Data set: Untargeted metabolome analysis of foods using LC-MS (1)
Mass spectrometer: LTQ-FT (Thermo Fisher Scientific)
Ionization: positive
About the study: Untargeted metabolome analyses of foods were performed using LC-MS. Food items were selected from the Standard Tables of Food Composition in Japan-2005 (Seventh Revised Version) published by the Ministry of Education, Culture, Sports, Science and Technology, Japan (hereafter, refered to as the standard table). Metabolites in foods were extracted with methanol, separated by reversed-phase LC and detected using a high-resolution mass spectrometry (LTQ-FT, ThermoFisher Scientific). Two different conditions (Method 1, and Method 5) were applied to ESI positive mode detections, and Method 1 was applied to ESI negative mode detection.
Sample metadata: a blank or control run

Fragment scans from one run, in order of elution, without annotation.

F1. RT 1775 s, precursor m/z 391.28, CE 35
{"mass": [149.11, 149.89, 166.63, 167.87, 260.83, 280.04, 320.00, 342.27],
 "rel_int": [80, 23, 42, 48, 31, 25, 68, 100]}

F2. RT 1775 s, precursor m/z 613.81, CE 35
{"mass": [168.87, 197.43],
 "rel_int": [44, 100]}

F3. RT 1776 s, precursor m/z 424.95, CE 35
{"mass": [389.39, 396.62],
 "rel_int": [100, 52]}

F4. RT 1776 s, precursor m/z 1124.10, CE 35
{"mass": [702.30, 993.22, 1067.77],
 "rel_int": [94, 80, 100]}

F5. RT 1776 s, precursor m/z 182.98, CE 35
{"mass": [141.90, 162.53, 165.13],
 "rel_int": [100, 3, 1]}

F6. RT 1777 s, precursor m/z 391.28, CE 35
{"mass": [149.05, 150.01, 280.14, 314.75, 338.37],
 "rel_int": [100, 30, 35, 63, 51]}

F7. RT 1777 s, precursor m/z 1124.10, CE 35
{"mass": [879.09, 992.14],
 "rel_int": [69, 100]}

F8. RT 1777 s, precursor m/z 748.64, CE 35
{"mass": [209.60],
 "rel_int": [100]}

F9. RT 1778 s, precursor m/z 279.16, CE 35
{"mass": [126.13, 132.90, 149.14, 166.91, 204.84, 221.03, 223.15, 237.04, 237.79, 261.42],
 "rel_int": [10, 7, 3, 16, 100, 23, 13, 9, 4, 31]}

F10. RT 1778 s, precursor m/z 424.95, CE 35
{"mass": [406.57],
 "rel_int": [100]}

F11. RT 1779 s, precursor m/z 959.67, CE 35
{"mass": [536.17, 956.10],
 "rel_int": [100, 45]}

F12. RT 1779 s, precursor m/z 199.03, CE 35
{"mass": [67.29, 82.37, 93.95, 95.18, 97.21, 106.03, 107.92, 110.91, 117.09, 122.32, 123.22, 157.02, 158.08, 163.17, 180.95],
 "rel_int": [13, 61, 15, 55, 93, 39, 32, 88, 18, 21, 21, 32, 100, 17, 66]}

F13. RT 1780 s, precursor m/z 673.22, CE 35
{"mass": [558.24, 654.86],
 "rel_int": [38, 100]}

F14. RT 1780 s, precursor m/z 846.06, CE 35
{"mass": [538.77],
 "rel_int": [100]}

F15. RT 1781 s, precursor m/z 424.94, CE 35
{"mass": [365.03, 367.98, 378.97, 383.84, 407.42],
 "rel_int": [22, 22, 67, 92, 100]}

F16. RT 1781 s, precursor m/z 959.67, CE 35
{"mass": [397.72, 443.12, 762.96, 789.92, 863.69, 923.11],
 "rel_int": [56, 84, 29, 71, 27, 100]}

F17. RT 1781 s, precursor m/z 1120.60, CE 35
{"mass": [766.83, 827.93, 967.67, 970.14],
 "rel_int": [20, 13, 54, 100]}

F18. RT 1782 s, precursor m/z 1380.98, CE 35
{"mass": [829.49],
 "rel_int": [100]}

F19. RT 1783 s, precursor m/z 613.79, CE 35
{"mass": [450.47],
 "rel_int": [100]}

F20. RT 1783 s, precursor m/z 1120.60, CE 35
{"mass": [620.79, 969.94],
 "rel_int": [100, 62]}

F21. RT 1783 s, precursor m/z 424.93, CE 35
{"mass": [177.04, 211.06, 362.11, 379.51, 386.92, 389.28, 407.07],
 "rel_int": [18, 19, 8, 36, 100, 42, 73]}

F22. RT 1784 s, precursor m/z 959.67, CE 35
{"mass": [705.81],
 "rel_int": [100]}

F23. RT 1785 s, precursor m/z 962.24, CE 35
{"mass": [380.84, 388.73],
 "rel_int": [92, 100]}

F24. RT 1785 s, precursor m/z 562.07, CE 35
{"mass": [516.31, 525.37, 544.02],
 "rel_int": [100, 24, 71]}

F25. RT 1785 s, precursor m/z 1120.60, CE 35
{"mass": [832.23],
 "rel_int": [100]}

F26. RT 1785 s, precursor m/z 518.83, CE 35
{"mass": [160.89, 509.59],
 "rel_int": [52, 100]}

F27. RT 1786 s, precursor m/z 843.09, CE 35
{"mass": [581.83],
 "rel_int": [100]}

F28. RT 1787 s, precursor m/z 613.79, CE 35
{"mass": [347.19, 582.89, 603.54],
 "rel_int": [70, 100, 88]}

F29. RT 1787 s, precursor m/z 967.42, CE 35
{"mass": [609.81, 792.51],
 "rel_int": [76, 100]}

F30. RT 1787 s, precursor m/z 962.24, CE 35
{"mass": [931.89],
 "rel_int": [100]}

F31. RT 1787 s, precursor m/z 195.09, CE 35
{"mass": [88.93, 133.26, 138.03, 151.02, 153.87],
 "rel_int": [8, 5, 100, 8, 6]}

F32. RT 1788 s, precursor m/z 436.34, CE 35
{"mass": [278.77, 314.96, 391.11, 418.18],
 "rel_int": [12, 8, 100, 7]}

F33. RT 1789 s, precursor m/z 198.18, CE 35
{"mass": [80.95, 82.71, 85.94, 94.98, 96.96, 107.07, 111.12, 113.93, 120.88, 123.03, 124.98, 128.23, 139.13, 141.97, 156.96, 162.37, 163.14, 180.14],
 "rel_int": [100, 39, 42, 19, 46, 58, 46, 46, 39, 12, 25, 22, 18, 60, 14, 22, 19, 33]}

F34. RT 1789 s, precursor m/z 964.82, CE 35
{"mass": [899.44, 964.46],
 "rel_int": [100, 45]}

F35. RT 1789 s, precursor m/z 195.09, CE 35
{"mass": [88.89, 107.05, 111.23, 125.11, 133.10, 135.11, 138.02, 151.12, 153.66, 177.05, 195.22],
 "rel_int": [12, 2, 2, 2, 11, 2, 100, 4, 16, 11, 2]}

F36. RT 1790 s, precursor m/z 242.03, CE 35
{"mass": [167.76, 200.87, 219.12, 225.27],
 "rel_int": [8, 100, 15, 20]}

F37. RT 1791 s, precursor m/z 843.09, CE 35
{"mass": [307.96, 830.79],
 "rel_int": [52, 100]}

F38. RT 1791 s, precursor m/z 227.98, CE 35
{"mass": [183.20, 186.89, 217.81],
 "rel_int": [8, 100, 4]}

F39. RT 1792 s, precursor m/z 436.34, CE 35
{"mass": [239.94, 332.21, 391.05, 395.07, 418.09],
 "rel_int": [5, 2, 100, 5, 9]}

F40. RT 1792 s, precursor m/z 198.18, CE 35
{"mass": [68.96, 78.74, 80.95, 82.75, 88.09, 94.68, 96.99, 99.63, 106.80, 107.46, 111.16, 113.77, 121.11, 127.71, 138.21, 156.99, 163.31, 174.84],
 "rel_int": [100, 28, 54, 79, 18, 33, 96, 36, 45, 19, 75, 85, 41, 46, 27, 80, 57, 29]}

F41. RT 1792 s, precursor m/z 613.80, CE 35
{"mass": [175.97],
 "rel_int": [100]}

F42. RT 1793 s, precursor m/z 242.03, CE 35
{"mass": [100.23, 121.06, 200.93, 224.00],
 "rel_int": [8, 5, 100, 14]}

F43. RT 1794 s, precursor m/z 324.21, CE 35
{"mass": [212.04, 268.24],
 "rel_int": [2, 100]}

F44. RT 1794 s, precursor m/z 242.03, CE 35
{"mass": [126.85, 146.53, 147.87, 153.78, 199.76, 200.99, 221.42, 223.93],
 "rel_int": [4, 4, 3, 4, 2, 100, 4, 4]}

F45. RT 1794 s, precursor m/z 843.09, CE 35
{"mass": [461.29, 704.60, 822.74],
 "rel_int": [37, 38, 100]}

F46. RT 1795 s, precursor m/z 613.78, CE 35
{"mass": [361.45, 551.28, 596.39],
 "rel_int": [30, 60, 100]}

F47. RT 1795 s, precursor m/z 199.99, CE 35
{"mass": [69.83, 88.03, 114.14, 139.09, 157.28, 158.83],
 "rel_int": [2, 2, 3, 2, 1, 100]}

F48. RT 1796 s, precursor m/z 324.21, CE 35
{"mass": [212.12, 268.23],
 "rel_int": [3, 100]}

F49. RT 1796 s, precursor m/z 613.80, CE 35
{"mass": [364.26, 415.14, 439.79, 473.53, 485.77, 561.06, 564.56, 566.66, 567.95, 596.17, 597.04],
 "rel_int": [44, 76, 38, 51, 45, 21, 49, 28, 100, 78, 42]}

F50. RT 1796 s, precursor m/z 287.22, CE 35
{"mass": [125.04, 211.34, 212.28, 241.22, 245.18, 246.13, 269.34],
 "rel_int": [55, 100, 47, 94, 32, 21, 93]}

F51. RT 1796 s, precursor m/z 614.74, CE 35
{"mass": [614.29],
 "rel_int": [100]}

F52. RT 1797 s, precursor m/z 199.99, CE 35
{"mass": [88.11, 122.02, 126.30, 158.92, 162.11, 181.99],
 "rel_int": [8, 14, 19, 100, 5, 5]}

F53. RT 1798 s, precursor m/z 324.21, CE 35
{"mass": [212.09, 268.21],
 "rel_int": [3, 100]}

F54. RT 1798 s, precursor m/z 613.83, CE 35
{"mass": [516.81, 533.89, 578.69, 595.93],
 "rel_int": [33, 100, 83, 38]}

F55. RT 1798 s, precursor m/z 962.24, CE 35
{"mass": [487.90, 747.35, 863.68, 929.37],
 "rel_int": [59, 56, 41, 100]}

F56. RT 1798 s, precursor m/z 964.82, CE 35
{"mass": [621.33],
 "rel_int": [100]}

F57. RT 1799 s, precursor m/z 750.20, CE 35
{"mass": [685.56, 693.03, 694.17, 731.67, 739.92],
 "rel_int": [61, 27, 70, 51, 100]}

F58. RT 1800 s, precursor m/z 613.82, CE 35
{"mass": [571.23, 595.35],
 "rel_int": [60, 100]}

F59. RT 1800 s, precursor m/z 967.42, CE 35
{"mass": [270.20, 730.98],
 "rel_int": [100, 47]}

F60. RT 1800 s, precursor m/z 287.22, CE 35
{"mass": [159.09, 163.08, 195.46, 199.20, 225.26, 227.19, 246.15, 251.79, 268.88],
 "rel_int": [40, 24, 25, 57, 30, 57, 100, 51, 82]}

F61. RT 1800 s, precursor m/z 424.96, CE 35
{"mass": [351.27, 375.30, 378.85, 407.27],
 "rel_int": [100, 46, 18, 54]}

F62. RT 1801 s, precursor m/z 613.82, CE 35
{"mass": [486.27],
 "rel_int": [100]}

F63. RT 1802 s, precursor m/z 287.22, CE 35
{"mass": [124.77, 175.05, 198.92, 205.27, 222.91, 227.18, 242.18, 269.36, 278.05],
 "rel_int": [50, 17, 38, 33, 28, 64, 24, 34, 100]}

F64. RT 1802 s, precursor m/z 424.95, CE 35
{"mass": [174.20, 406.60, 407.32, 409.22, 409.88],
 "rel_int": [54, 23, 100, 54, 39]}

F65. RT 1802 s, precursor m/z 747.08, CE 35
{"mass": [433.41, 692.93, 732.02],
 "rel_int": [7, 19, 100]}

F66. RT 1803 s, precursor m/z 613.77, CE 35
{"mass": [531.99, 585.35, 586.74, 596.50, 613.93],
 "rel_int": [71, 92, 29, 100, 52]}

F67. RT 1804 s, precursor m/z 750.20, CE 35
{"mass": [404.07, 729.83],
 "rel_int": [87, 100]}

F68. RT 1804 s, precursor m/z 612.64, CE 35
{"mass": [315.31, 582.04, 595.00],
 "rel_int": [100, 31, 33]}

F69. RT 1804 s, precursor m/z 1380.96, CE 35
{"mass": [864.97, 1217.15],
 "rel_int": [17, 100]}

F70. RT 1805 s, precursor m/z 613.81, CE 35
{"mass": [302.20],
 "rel_int": [100]}

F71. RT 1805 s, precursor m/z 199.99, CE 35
{"mass": [85.08, 98.10, 158.79, 178.97],
 "rel_int": [18, 6, 100, 5]}

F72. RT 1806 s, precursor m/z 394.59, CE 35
{"mass": [196.32],
 "rel_int": [100]}

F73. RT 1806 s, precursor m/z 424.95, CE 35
{"mass": [218.89],
 "rel_int": [100]}

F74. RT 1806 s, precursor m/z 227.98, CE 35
{"mass": [135.07, 175.35, 186.96, 192.55, 207.02, 210.06],
 "rel_int": [2, 2, 100, 2, 3, 2]}
